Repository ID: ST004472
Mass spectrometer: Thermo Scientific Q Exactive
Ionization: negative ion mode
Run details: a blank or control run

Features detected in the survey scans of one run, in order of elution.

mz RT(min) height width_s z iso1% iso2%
79.957 2.63 5.1e4 10 - - -
196.025 2.63 5.0e4 8 - - -
141.092 2.63 1.2e5 7 - - -
141.914 2.63 1.1e5 8 - - -
251.148 2.63 1.1e5 8 - - -
238.942 2.63 8.4e4 4 - - -
309.170 2.63 7.4e4 5 - - -
169.050 2.63 7.0e4 4 - - -
351.232 2.63 6.5e4 4 - - -
225.062 2.64 4.1e5 7 - - -
342.961 2.64 1.7e5 3 - - -
169.123 2.64 1.6e5 7 - - -
395.203 2.64 1.4e5 6 - - -
198.040 2.64 1.1e5 7 - - -
205.900 2.64 8.4e4 8 - - -
239.092 2.64 7.3e4 5 - - -
654.171 2.64 5.9e4 2 - - -
122.009 2.64 3.0e5 8 - - -
387.097 2.64 2.2e5 7 - - -
284.083 2.64 1.6e5 6 - - -
255.366 2.64 1.4e5 3 - - -
450.092 2.64 8.7e4 5 - - -
155.035 2.64 8.1e4 10 - - -
283.420 2.64 8.0e4 3 - - -
376.233 2.64 7.5e4 3 - - -
628.444 2.64 7.1e4 3 - - -
373.180 2.64 6.4e4 5 - - -
501.300 2.64 6.4e4 2 - - -
368.129 2.64 4.5e4 4 - - -
272.231 2.65 4.1e5 6 - - -
233.191 2.65 2.0e5 4 - - -
599.409 2.65 1.8e5 5 1 54 -
225.149 2.65 1.5e5 8 - - -
229.144 2.65 1.5e5 7 - - -
381.187 2.65 1.3e5 5 - - -
279.196 2.65 9.1e4 3 - - -
156.001 2.65 7.2e4 8 - - -
216.898 2.65 7.1e4 9 - - -
113.024 2.65 6.9e4 10 - - -
231.934 2.65 6.7e4 4 - - -
